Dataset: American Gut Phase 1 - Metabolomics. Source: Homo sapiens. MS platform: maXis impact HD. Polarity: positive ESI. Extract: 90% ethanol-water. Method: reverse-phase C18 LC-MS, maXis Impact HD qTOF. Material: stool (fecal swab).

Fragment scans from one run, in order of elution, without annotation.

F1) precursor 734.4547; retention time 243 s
strong (>30%): 215.128 734.457
medium (5-30%): 133.082 303.180 216.127 146.099 717.432 89.064 556.990 732.356 406.272 347.955 178.114 173.073 543.969 567.344 521.289 530.024

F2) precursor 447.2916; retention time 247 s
strong (>30%): 447.296
medium (5-30%): 428.310 439.239 371.243
weak (<5%): 430.325 360.275 228.999 337.026 161.057 135.077 216.160 259.950 147.080 429.314 329.140 150.896 268.145 214.988

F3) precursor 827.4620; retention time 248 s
strong (>30%): 827.469
medium (5-30%): 215.147 823.463 824.524 482.151 618.092 794.446 608.023 294.056 550.817 622.026 250.148 436.029 823.541 311.161 252.857 280.070 625.001

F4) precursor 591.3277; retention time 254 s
strong (>30%): 591.334 199.132
medium (5-30%): 299.136 466.236 467.233 348.203 200.136 531.210 567.130 530.991 134.074 465.681 546.002 277.005 149.908 221.139 342.840 182.105

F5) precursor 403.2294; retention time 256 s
strong (>30%): 403.232
medium (5-30%): 143.068 152.892 378.997 385.259 157.065 365.235 396.002 101.098 135.968 164.983 243.130 334.944 193.047 321.221 397.119 161.047 291.985

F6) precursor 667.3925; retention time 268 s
strong (>30%): 667.387
medium (5-30%): 144.109 443.389 460.743 243.152 307.030
weak (<5%): 580.334 268.204 333.100 502.963 465.997 522.991 618.999 253.057 622.054 372.189 664.401 143.100

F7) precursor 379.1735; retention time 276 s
strong (>30%): 379.170
medium (5-30%): 319.148 199.114 75.931 145.035 247.932 320.002 350.227 227.202 310.982 320.156
weak (<5%): 344.218 360.283 292.186 345.148 159.118 169.115 279.207

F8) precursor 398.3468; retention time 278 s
strong (>30%): 367.001 161.134 315.985 328.877 302.021 382.364 281.047 396.322 338.964 396.178 289.161 352.959 396.245 311.941 271.932 371.104 133.970 195.033

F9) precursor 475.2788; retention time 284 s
strong (>30%): 429.287 473.273 193.154 247.874 241.177 217.102 292.205 201.110 233.025
medium (5-30%): 191.020 472.232 334.945 369.203 408.113 137.097 155.098 243.087 432.191

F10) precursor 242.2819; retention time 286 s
strong (>30%): 242.285
medium (5-30%): 93.066 83.081 197.092 155.973 199.005 115.073 133.102 137.087 205.039 140.974

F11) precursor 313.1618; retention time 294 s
strong (>30%): 313.162
medium (5-30%): 142.957 123.046 220.100 149.012 81.070 136.927 93.075 97.063 311.288 242.969 255.137 279.240 267.187 238.070

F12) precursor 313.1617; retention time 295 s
strong (>30%): 313.161
medium (5-30%): 311.185 179.109 235.028 170.066 215.137 300.140 311.228 251.194 287.889 207.135 99.080 256.122 181.119 195.142 155.085 178.074 179.146

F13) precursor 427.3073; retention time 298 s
strong (>30%): 171.138
medium (5-30%): 409.281 172.140
weak (<5%): 89.058 410.278

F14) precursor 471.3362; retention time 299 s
strong (>30%): 171.137
medium (5-30%): 453.305 172.142 454.309
weak (<5%): 133.084 471.334

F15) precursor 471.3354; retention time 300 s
strong (>30%): 171.138
medium (5-30%): 453.305 172.141
weak (<5%): 454.308 89.060

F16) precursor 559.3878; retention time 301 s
strong (>30%): 171.137
medium (5-30%): 541.359 559.388 172.141 133.084
weak (<5%): 89.058 542.360

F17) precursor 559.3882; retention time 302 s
strong (>30%): 171.137
medium (5-30%): 541.359 559.388 172.142
weak (<5%): 133.085 89.059 542.359

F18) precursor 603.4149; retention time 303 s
strong (>30%): 171.137 603.414
medium (5-30%): 585.383 133.085 172.141 586.388
weak (<5%): 89.058 177.111

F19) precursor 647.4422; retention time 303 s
strong (>30%): 171.138
medium (5-30%): 647.439 629.407 172.140 133.085 630.420
weak (<5%): 89.058

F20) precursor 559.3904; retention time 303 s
strong (>30%): 171.137
medium (5-30%): 541.359 559.389 172.141 89.059 542.358 133.085

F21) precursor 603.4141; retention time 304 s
strong (>30%): 171.137
medium (5-30%): 603.414 585.388 172.140 586.388
weak (<5%): 133.084 89.059

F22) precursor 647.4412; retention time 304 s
strong (>30%): 171.137
medium (5-30%): 647.441 629.412 172.140 133.086 89.059 630.416

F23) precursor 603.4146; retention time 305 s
strong (>30%): 171.138
medium (5-30%): 585.383 603.410 172.141 89.059 133.085

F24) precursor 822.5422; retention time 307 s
strong (>30%): 171.137 822.545
medium (5-30%): 172.141 806.524 133.084
weak (<5%): 215.166 805.504

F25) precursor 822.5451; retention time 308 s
strong (>30%): 822.548 171.137
medium (5-30%): 89.059 177.110 172.139 133.085 221.136 173.141
weak (<5%): 340.209 215.162 429.242 806.528 757.399 347.786 90.063 265.171 309.185 303.212

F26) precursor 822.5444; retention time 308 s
strong (>30%): 171.138 822.547
medium (5-30%): 133.088 172.144 805.522 177.107 683.399
weak (<5%): 89.056 401.222 437.262 820.448 701.487

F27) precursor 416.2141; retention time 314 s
strong (>30%): 119.084
medium (5-30%): 120.086 135.079 391.150 357.148
weak (<5%): 414.166 99.043 341.193 107.086 285.249 133.104

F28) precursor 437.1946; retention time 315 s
strong (>30%): 437.193
medium (5-30%): 430.140 410.128 409.161 391.145 431.141
weak (<5%): 430.183 433.289 423.165 425.171 432.140 227.038 219.042 334.103 132.085 203.986 375.142 396.191

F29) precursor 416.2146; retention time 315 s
strong (>30%): 119.085
medium (5-30%): 135.079 120.088 136.083
weak (<5%): 129.053 95.053 357.140

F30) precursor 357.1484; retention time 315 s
strong (>30%): 357.147
medium (5-30%): 355.253 287.141 314.203 236.865 145.105 147.113 113.061 244.016 341.255 346.652 102.054 287.106 105.066 332.196 218.105
weak (<5%): 355.178

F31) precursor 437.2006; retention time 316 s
strong (>30%): 407.122 407.161 357.141 408.170 416.179 195.009 377.187 430.139 180.090 389.098 409.135 176.998 405.158 391.139 401.204 369.133 361.206 380.256

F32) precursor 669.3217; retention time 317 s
strong (>30%): 357.149 358.153
medium (5-30%): 343.131 323.253 640.399 335.156 137.042 489.249 602.330 190.121 349.216 398.184 475.779 359.139 373.132 571.349 133.090 407.256

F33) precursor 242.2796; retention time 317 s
strong (>30%): 242.282
medium (5-30%): 109.103 107.084 112.071 211.062 141.085

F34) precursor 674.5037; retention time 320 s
strong (>30%): 357.143 674.510 358.153 117.088 233.173 359.153
medium (5-30%): 365.138 354.174 176.135 189.110 361.133 657.443 162.112 393.240 485.248 171.109 671.466 246.247

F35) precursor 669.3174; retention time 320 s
strong (>30%): 357.147
medium (5-30%): 358.154 359.146 440.693 665.417 296.166 551.104 117.089
weak (<5%): 405.034 353.167 571.344 121.101 366.206 523.174 543.340 255.055 89.056 112.043

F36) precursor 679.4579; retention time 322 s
strong (>30%): 679.465
weak (<5%): 676.503 294.126 335.167 353.164 617.264 119.090 343.132 677.278 598.187 418.802 482.270 188.099 349.178 371.159 677.092 145.048 357.145

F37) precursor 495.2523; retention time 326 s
strong (>30%): 495.255
medium (5-30%): 375.214 435.239 437.213 175.151 493.237 415.246 176.158 235.169 447.187 436.237 119.084 406.169 177.130 315.192 375.185 416.240
weak (<5%): 377.187

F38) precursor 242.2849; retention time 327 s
strong (>30%): 242.282
medium (5-30%): 85.097 99.119 85.066 95.082 223.170

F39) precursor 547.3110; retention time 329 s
strong (>30%): 547.310
medium (5-30%): 147.120 411.240 502.993 187.091 430.241 228.200 388.176 150.136 486.227 498.575 89.057 231.171 428.228 199.134 230.195 545.156 109.097

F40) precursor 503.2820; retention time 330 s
strong (>30%): 503.281
medium (5-30%): 440.163 458.162 265.185 501.289 171.133 427.222 453.149 147.113 307.174 405.171 211.140 310.264 249.088 172.120 133.079 268.303 123.121

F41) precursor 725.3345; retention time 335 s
strong (>30%): 725.340
medium (5-30%): 371.168 667.308 605.297 665.310 425.226 486.249 410.273 545.267 667.262 225.159 405.092 666.321 595.060 485.253 719.365 721.437 723.314

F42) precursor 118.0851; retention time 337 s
strong (>30%): 118.085
medium (5-30%): 117.068 118.045 118.402

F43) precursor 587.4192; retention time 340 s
strong (>30%): 199.169
medium (5-30%): 587.419 569.389 200.171 570.393
weak (<5%): 133.085 89.059

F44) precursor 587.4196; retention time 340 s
strong (>30%): 199.168
medium (5-30%): 569.389 587.419 200.172 570.393
weak (<5%): 133.085 89.059 177.112

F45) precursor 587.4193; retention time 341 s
strong (>30%): 199.169
medium (5-30%): 569.391 587.419 200.173 570.393 133.085
weak (<5%): 89.059

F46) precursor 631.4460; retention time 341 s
strong (>30%): 199.169
medium (5-30%): 631.446 200.173 613.415 133.085 89.059
weak (<5%): 614.423

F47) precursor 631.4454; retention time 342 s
strong (>30%): 199.169
medium (5-30%): 631.447 200.173 613.417 89.059 133.085
weak (<5%): 614.423 177.112

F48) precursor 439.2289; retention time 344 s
strong (>30%): 439.233 199.168 437.253
medium (5-30%): 379.208 177.168 437.191 377.228 319.188 317.208 380.218 195.123 371.170 378.237
weak (<5%): 423.337 135.114 136.117 137.128 180.144

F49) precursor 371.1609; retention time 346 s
strong (>30%): 371.164
medium (5-30%): 119.016 349.969 291.941 89.061 127.109 133.071 311.131 346.202 282.247 328.206 266.067

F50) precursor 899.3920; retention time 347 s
strong (>30%): 899.395 897.408
medium (5-30%): 839.375 837.380 165.074 109.091 454.272 487.287 171.116 401.200 720.356 895.403 194.104 569.265 379.184 385.174 600.301 659.310

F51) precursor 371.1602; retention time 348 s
strong (>30%): 371.158
medium (5-30%): 346.216 182.088 247.935 170.998 291.166 85.101 147.059 369.225 277.201 311.217 149.129 187.022 219.882 233.197 240.144 81.064 208.169

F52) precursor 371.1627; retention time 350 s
strong (>30%): 371.160
medium (5-30%): 328.204 191.171 107.083 346.212 249.185 250.198 168.095
weak (<5%): 129.046 336.162 177.058 355.267 119.086 184.081 290.113 291.103 347.209 187.021

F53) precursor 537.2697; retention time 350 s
strong (>30%): 537.272
medium (5-30%): 133.086 477.240 243.156 418.222 532.308 534.368 178.023 234.073 478.260 535.351 424.085 349.180 385.232 97.099 123.080 327.197 534.326

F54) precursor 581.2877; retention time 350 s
strong (>30%): 581.294
medium (5-30%): 525.288 534.841 521.273 401.233 461.235 201.160 102.068 146.094 365.149 530.400 261.208 171.140 291.187 87.043 117.078 147.112 285.219

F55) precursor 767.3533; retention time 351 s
strong (>30%): 767.348
medium (5-30%): 707.330 708.331 309.186 747.297 647.294 648.317 744.375 461.252 558.200 417.126 626.352 200.175 214.103 353.756 379.221 117.092 407.239

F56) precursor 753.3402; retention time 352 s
strong (>30%): 695.322 197.136 89.062 696.370 635.305 693.344 313.222 633.327 314.219 513.262 573.306 695.357 750.414 220.809 429.256 129.059 176.818 484.731

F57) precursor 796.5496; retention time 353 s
strong (>30%): 796.548
medium (5-30%): 215.129 558.325 313.280 371.166 792.573 713.311 124.081 74.901 488.575 457.813 764.667 794.472 793.562 309.164 793.371 247.204 457.339

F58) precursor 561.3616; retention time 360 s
strong (>30%): 561.358
medium (5-30%): 512.321 133.088 483.313 552.982 559.327 401.906 443.262 498.164 533.204 503.221 513.151 515.315 530.975 554.318 559.836 549.270 303.138

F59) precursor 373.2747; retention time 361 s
strong (>30%): 373.270
medium (5-30%): 97.062 109.062 371.239 123.082 355.258 278.222 137.097 163.104 201.128 320.241 227.957 290.986 112.070 189.133 100.087 110.068 313.039

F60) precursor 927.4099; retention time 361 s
strong (>30%): 925.455 867.398
medium (5-30%): 923.008 79.051 526.411 565.312 924.469 133.088 628.341 188.132 87.041 505.289 747.347 243.003 481.215 804.101 186.133 553.931

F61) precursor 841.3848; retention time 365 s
strong (>30%): 841.390
medium (5-30%): 781.358 839.407 279.209 721.341 839.473 782.360 177.112 779.363 183.110 780.386 155.087 305.250 716.914 121.069 223.145
weak (<5%): 361.221 89.064

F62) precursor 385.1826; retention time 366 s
strong (>30%): 385.178
medium (5-30%): 83.085 191.062 111.115 139.154 189.159 133.064 360.217 325.261 144.081 85.099 348.430 370.155
weak (<5%): 131.973 383.212 107.071 97.037 360.270

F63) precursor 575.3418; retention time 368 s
strong (>30%): 575.341
medium (5-30%): 573.361 177.116 188.101 178.120 573.811 407.213 85.103 149.022 316.872 459.263 80.050 168.100 307.164 571.058
weak (<5%): 193.045 135.114 204.142

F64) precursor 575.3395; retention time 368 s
strong (>30%): 575.342
medium (5-30%): 177.112 133.084 333.716 573.366 89.039 163.150 516.310 149.026 385.218 247.213 119.088 165.096 144.077 145.098 320.274 175.095 529.366

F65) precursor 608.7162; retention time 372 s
strong (>30%): 133.085 89.059 177.112 85.099 232.128 607.053
medium (5-30%): 451.224 221.137 606.724 311.204 144.078 243.151 146.093 276.157 265.164 495.256 601.385 124.080

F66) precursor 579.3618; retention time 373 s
strong (>30%): 89.059 177.110 133.085
medium (5-30%): 579.356 199.124 210.116 291.235 121.063 232.133 407.201 85.099 144.078 221.137 155.099 165.092 227.203 247.208 495.251

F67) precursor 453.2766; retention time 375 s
strong (>30%): 453.275 227.199
medium (5-30%): 228.205 133.085 89.059 177.111 451.269
weak (<5%): 450.770 183.171 221.135 134.089 87.043 450.263

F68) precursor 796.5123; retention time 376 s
strong (>30%): 796.512
medium (5-30%): 793.475
weak (<5%): 793.974 227.201 794.481 792.557 595.331 228.203 794.979 793.557

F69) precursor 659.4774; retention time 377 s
strong (>30%): 227.200
medium (5-30%): 659.477 228.203 641.447 133.085
weak (<5%): 89.059 642.452

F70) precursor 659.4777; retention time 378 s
strong (>30%): 227.200
medium (5-30%): 659.477 228.204 641.448 89.059 133.085
weak (<5%): 642.453

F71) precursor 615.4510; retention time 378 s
strong (>30%): 227.200
medium (5-30%): 615.450 228.203 597.419 89.059 133.085
weak (<5%): 598.425

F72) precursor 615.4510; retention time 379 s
strong (>30%): 227.200
medium (5-30%): 597.421 615.451 228.204 598.424 133.085
weak (<5%): 89.059

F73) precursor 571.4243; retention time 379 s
strong (>30%): 227.200
medium (5-30%): 553.395 228.203 571.424 554.398
weak (<5%): 89.059 133.085

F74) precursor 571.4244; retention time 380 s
strong (>30%): 227.200
medium (5-30%): 553.395 228.204 571.425
weak (<5%): 554.398 133.085 89.058
